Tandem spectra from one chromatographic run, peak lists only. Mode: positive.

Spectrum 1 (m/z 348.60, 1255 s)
345.1754: 567
343.1622: 518
331.1884: 570
329.1705: 580
229.1211: 579
197.1300: 533
195.1168: 525
185.1272: 494
175.1082: 514
173.0965: 730
173.0928: 577
171.1129: 696
161.0921: 688
159.1132: 556
157.0990: 767
149.0935: 557
147.0776: 651
145.0991: 744
143.0836: 593
135.0793: 696
133.0993: 703
131.0856: 649
123.0785: 531
121.0976: 691
119.0853: 1000
119.0807: 788
107.0834: 850
105.0679: 721

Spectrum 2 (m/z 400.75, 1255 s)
386.2220: 28
386.2164: 21
386.2109: 21
373.1979: 21
208.0959: 110
208.0919: 106
207.0906: 1000
195.1481: 133
183.1155: 20
180.0772: 25
133.0993: 27
119.0838: 30
107.0849: 22

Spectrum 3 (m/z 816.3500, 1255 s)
679.2370: 54
679.1858: 80
678.1763: 332
677.1750: 1000
676.1671: 282
675.1671: 611
671.2805: 57
667.2998: 58
661.1777: 61
660.1674: 191
659.1722: 436
655.2528: 53
647.3420: 65
645.2861: 55
627.1456: 86
587.1549: 51
586.1552: 113
586.1382: 121
556.1625: 51
554.1349: 62

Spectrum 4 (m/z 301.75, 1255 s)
299.1280: 394
299.1158: 771
299.1085: 1000
197.1301: 352
195.1149: 333
187.1095: 326
185.1329: 348
185.1291: 323
183.1137: 360
175.1102: 320
171.1185: 505
171.1149: 358
157.1009: 376
157.0973: 478
151.0732: 560
145.0975: 459
143.0853: 352
143.0820: 438
135.0777: 366
133.1009: 389
133.0977: 317
133.0637: 588
131.0857: 417
119.0838: 448
119.0808: 447
107.0472: 584
105.0679: 498
93.0688: 391

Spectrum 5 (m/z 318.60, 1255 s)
223.1090: 600
221.1255: 674
215.1066: 779
209.1301: 633
201.1259: 611
197.1321: 775
173.0966: 621
171.1149: 712
169.1026: 681
169.0971: 688
159.1133: 903
157.0991: 805
147.1134: 619
145.1009: 1000
145.0975: 649
143.0820: 942
135.0794: 656
133.1026: 623
133.0993: 644
131.0857: 709
131.0824: 766
121.0621: 613
119.0823: 876
107.0849: 778
107.0806: 646
105.0708: 799
105.0679: 831
105.0650: 678

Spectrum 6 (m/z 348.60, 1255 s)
329.1707: 577
329.1656: 500
195.1129: 484
187.1076: 533
175.1102: 498
173.0947: 673
171.1167: 616
169.1007: 655
161.0939: 581
157.0991: 651
157.0956: 565
147.0794: 552
145.1026: 545
145.0992: 870
143.0837: 562
143.0803: 523
135.0794: 608
135.0761: 536
133.0993: 730
133.0961: 578
131.0824: 650
121.1023: 589
121.0992: 531
119.0854: 894
119.0823: 1000
107.0849: 532
107.0820: 697
105.0693: 626

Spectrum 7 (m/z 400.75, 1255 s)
386.2194: 22
386.2138: 21
208.0940: 102
207.0907: 1000
195.1482: 104

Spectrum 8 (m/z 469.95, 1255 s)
461.2724: 267
461.2664: 266
461.2543: 282
461.2001: 257
459.2304: 254
459.1943: 269
457.2199: 291
457.2139: 321
457.2049: 305
457.1959: 260
455.2378: 266
455.2318: 258
451.2179: 327
449.2280: 250
447.2960: 816
447.2900: 1000
447.2693: 313
447.2396: 280
445.2200: 315
439.2269: 382
439.2180: 338
439.2063: 265
439.2004: 259
437.2372: 256
435.2404: 250
161.0939: 338
149.0936: 259
107.0849: 257

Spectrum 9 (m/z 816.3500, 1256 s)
679.1861: 65
678.1803: 306
677.1789: 1000
676.1710: 167
675.2039: 33
675.1674: 472
660.1749: 145
659.2013: 41
659.1652: 385
653.2565: 39
645.2294: 34
643.2161: 39
627.1423: 49
617.1555: 39
599.1494: 36
587.1518: 46
587.1313: 43
586.1317: 129
556.1529: 38
554.1550: 44
554.1417: 48

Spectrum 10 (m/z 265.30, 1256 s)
259.1456: 1000
259.1411: 883
199.0764: 878
199.0705: 761
183.1137: 571
171.1149: 707
169.1026: 517
169.0989: 564
165.0703: 509
159.1115: 638
159.0778: 550
157.1026: 577
157.0991: 902
155.0820: 573
149.0233: 509
145.0992: 628
143.0837: 806
142.0762: 562
141.0672: 533
137.0576: 504
133.0993: 597
131.0857: 702
131.0824: 783
129.0666: 591
119.0838: 967
107.0849: 650
105.0679: 929
81.0686: 505

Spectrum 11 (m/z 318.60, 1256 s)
315.1910: 581
253.1555: 624
211.1102: 682
209.1322: 633
199.1141: 554
199.1081: 577
187.1115: 1000
187.1076: 554
183.1137: 571
173.0966: 553
171.1149: 617
161.0939: 716
159.0778: 585
157.1009: 899
157.0973: 739
145.0975: 834
143.0853: 649
143.0803: 561
135.0810: 587
135.0761: 584
133.1009: 783
131.0840: 584
119.0838: 795
107.0835: 787
105.0679: 723
105.0650: 617
95.0827: 563
91.0524: 667

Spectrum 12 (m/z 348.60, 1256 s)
213.1283: 611
211.1123: 538
173.0929: 623
171.1149: 663
169.0989: 525
161.0939: 729
159.1133: 641
157.0973: 876
149.0953: 578
149.0919: 633
147.0794: 566
145.1009: 604
145.0975: 697
143.0837: 567
135.0810: 533
135.0761: 523
133.1026: 517
133.0977: 787
123.0786: 545
121.1008: 621
121.0977: 823
119.0838: 1000
109.0640: 559
109.0610: 582
107.0849: 646
107.0820: 763
105.0665: 728
81.0686: 532

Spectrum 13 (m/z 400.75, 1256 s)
386.2221: 23
208.0940: 105
207.0907: 1000
195.1463: 103

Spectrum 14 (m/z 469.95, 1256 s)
467.2042: 299
465.2247: 275
461.2664: 321
461.2543: 314
457.2319: 351
457.2169: 280
457.2079: 370
457.2019: 282
457.1929: 281
455.2408: 268
455.2198: 269
453.2002: 297
448.2942: 274
447.2900: 1000
447.2811: 644
447.2752: 413
447.2663: 283
447.2366: 350
447.1980: 398
445.1874: 297
443.2109: 286
441.2299: 370
441.2210: 328
441.2151: 284
441.1916: 300
437.2050: 271
433.2072: 283
149.0936: 265

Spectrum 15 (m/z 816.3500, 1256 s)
684.3253: 30
679.2153: 43
679.1934: 68
679.1788: 64
678.1840: 347
677.1789: 1000
676.1637: 164
675.1602: 513
661.1672: 41
660.1677: 127
659.1724: 411
655.2387: 32
647.2029: 30
627.1423: 53
599.1426: 41
587.1518: 53
587.1382: 40
586.1418: 124
556.1628: 41
554.1450: 48

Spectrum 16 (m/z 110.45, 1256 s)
105.0679: 114
98.9600: 54
91.0537: 254
81.9368: 807
81.0673: 51
80.0505: 70
79.0525: 105
77.0371: 275
72.9357: 437
71.9273: 103
70.0631: 61
68.9955: 76
67.9338: 50
67.0537: 71
67.0515: 64
65.0378: 140
64.9258: 59
62.9278: 283
59.9285: 169
59.0720: 285
58.0642: 993
57.9337: 448
56.9411: 184
55.9339: 1000
55.0533: 103
53.9371: 54
53.0377: 70
51.0226: 141

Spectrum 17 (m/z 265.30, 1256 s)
259.1410: 915
171.1167: 484
169.0989: 515
165.0685: 498
165.0649: 470
161.0939: 471
159.0796: 407
157.1026: 645
157.0991: 613
157.0498: 908
157.0463: 1000
145.1008: 526
143.0820: 618
141.0689: 443
137.0592: 693
133.1025: 427
133.0977: 585
131.0856: 472
131.0824: 472
121.0992: 417
121.0621: 416
119.0853: 520
117.0686: 467
115.0375: 489
107.0835: 481
105.0693: 613
105.0665: 562
69.0316: 478

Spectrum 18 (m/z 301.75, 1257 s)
299.1643: 538
299.1206: 464
299.1109: 1000
213.1262: 453
209.1301: 398
197.1301: 378
183.1175: 379
183.1137: 413
171.1148: 389
171.1112: 469
169.1007: 403
159.1132: 426
157.1008: 468
157.0956: 486
151.0766: 747
151.0732: 719
145.0992: 496
145.0941: 403
143.0836: 491
133.1009: 403
133.0977: 469
133.0637: 887
131.0840: 625
119.0838: 853
107.0864: 415
107.0835: 370
107.0472: 810
105.0693: 753

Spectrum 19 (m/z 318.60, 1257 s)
315.1935: 720
313.1803: 639
313.1753: 641
227.1428: 688
227.1047: 664
183.1175: 675
173.0947: 656
171.1167: 662
171.1130: 676
169.0952: 620
159.1132: 941
157.0991: 976
145.1025: 720
145.0992: 866
143.0836: 626
135.0810: 618
135.0777: 779
133.1025: 671
133.0977: 612
131.0840: 652
131.0808: 775
121.0992: 652
121.0621: 658
119.0838: 880
119.0807: 771
107.0835: 1000
105.0679: 940
93.0688: 630

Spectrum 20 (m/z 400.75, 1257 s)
386.2221: 25
208.0939: 96
207.0907: 1000
195.1482: 101

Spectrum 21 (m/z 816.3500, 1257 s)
679.2226: 35
679.1896: 70
678.1802: 367
677.1825: 1000
676.1672: 166
675.1674: 477
661.1780: 36
660.1820: 141
660.1675: 156
659.1652: 402
657.1447: 34
645.2935: 40
645.2435: 37
627.1458: 58
599.1528: 40
587.1415: 42
586.1418: 115
556.1661: 51
554.1417: 49

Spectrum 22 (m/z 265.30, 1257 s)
259.1455: 800
259.1388: 846
259.1342: 625
183.1137: 442
171.1148: 429
169.1007: 505
165.0685: 1000
161.0957: 465
159.1150: 553
159.0814: 441
159.0778: 425
157.1008: 700
155.0820: 599
145.0992: 653
143.0820: 593
137.0576: 819
133.0977: 560
131.0840: 592
131.0808: 566
129.0698: 571
129.0666: 503
119.0838: 709
107.0878: 442
107.0849: 595
105.0693: 617
105.0665: 627
91.0537: 487
81.0686: 490

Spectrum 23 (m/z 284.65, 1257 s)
241.0517: 403
183.1156: 359
173.0947: 310
171.1148: 313
165.0685: 931
165.0649: 1000
159.1150: 411
157.0973: 405
157.0938: 323
157.0463: 372
145.0992: 599
143.0853: 392
143.0820: 386
138.0554: 352
135.0777: 334
133.0993: 338
133.0685: 322
133.0621: 850
131.0840: 476
131.0808: 323
121.1007: 367
119.0823: 642
115.0375: 336
107.0835: 535
105.0679: 724
95.0827: 329
93.0688: 323
81.0686: 335

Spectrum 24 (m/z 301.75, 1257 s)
299.1182: 664
299.1109: 637
299.1036: 566
197.1301: 584
189.1236: 528
181.1036: 520
173.0984: 635
173.0947: 532
171.1148: 516
161.0939: 510
159.1168: 532
157.0973: 620
151.0714: 1000
147.0794: 509
145.1008: 566
145.0975: 810
143.0820: 652
135.0761: 599
133.1009: 606
133.0653: 739
133.0621: 890
131.0824: 559
123.0785: 492
119.0838: 827
107.0835: 663
107.0486: 738
105.0679: 805
93.0688: 484

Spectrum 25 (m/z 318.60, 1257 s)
315.1561: 740
313.1778: 724
313.1703: 718
311.1661: 653
281.1520: 644
227.1364: 692
211.1082: 650
201.1239: 853
181.0979: 688
173.0929: 736
171.1148: 686
169.1007: 776
161.0939: 669
159.1132: 853
159.0743: 733
157.0991: 658
147.1168: 641
145.0992: 912
143.0853: 780
143.0803: 761
135.0826: 752
131.0856: 964
131.0824: 824
119.0869: 680
119.0823: 963
109.1021: 722
107.0835: 786
105.0679: 1000

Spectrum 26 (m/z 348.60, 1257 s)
345.1729: 481
343.1883: 483
329.1732: 462
329.1681: 535
183.1156: 491
175.1101: 532
175.1064: 534
173.0966: 560
173.0910: 518
171.1130: 649
169.1025: 472
161.0939: 461
159.1132: 527
157.0973: 699
145.0992: 714
143.0820: 571
135.0794: 572
133.0993: 595
131.0840: 494
123.0801: 529
121.0992: 581
119.0869: 764
119.0838: 792
119.0807: 657
109.0625: 457
107.0835: 1000
105.0693: 504
105.0665: 564

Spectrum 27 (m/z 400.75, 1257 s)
386.2221: 22
208.0939: 113
207.0907: 1000
195.1462: 112

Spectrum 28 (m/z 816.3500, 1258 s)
757.2803: 56
710.3419: 49
701.2637: 49
679.1933: 105
678.1875: 455
677.1825: 1000
676.1709: 151
675.1637: 448
673.3082: 58
671.2006: 57
667.2674: 80
661.1635: 51
660.1675: 205
659.1688: 383
657.1483: 55
655.2314: 61
645.3185: 69
617.1693: 49
587.1517: 57
587.1381: 61
586.1384: 137
556.1594: 51

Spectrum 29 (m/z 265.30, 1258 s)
259.1409: 625
213.1241: 398
171.1184: 383
171.1147: 611
169.0988: 429
165.0684: 1000
159.1131: 366
159.0777: 338
157.0972: 563
156.0906: 339
155.0819: 406
147.0793: 403
145.1008: 687
143.0852: 485
143.0802: 442
137.0592: 944
137.0559: 758
133.1008: 377
133.0976: 408
131.0824: 484
129.0665: 454
121.0991: 334
119.0837: 760
107.0834: 500
105.0693: 595
91.0523: 358
81.0685: 601
55.0532: 344

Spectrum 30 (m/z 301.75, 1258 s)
299.1690: 471
299.1083: 455
207.1148: 443
189.1254: 447
187.1075: 488
173.0928: 426
171.1166: 561
159.1185: 420
159.1149: 494
157.1007: 551
157.0972: 493
155.0819: 446
151.0765: 482
151.0714: 608
147.0776: 417
145.1008: 584
145.0974: 634
143.0819: 449
133.0976: 462
133.0636: 475
133.0603: 476
131.0840: 542
123.0785: 411
121.0636: 406
119.0837: 1000
107.0849: 410
107.0471: 561
105.0693: 706

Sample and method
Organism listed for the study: Water
Method: in-house method, reversed-phase LC-HRMS
Material: river water passive sampler extract
MassIVE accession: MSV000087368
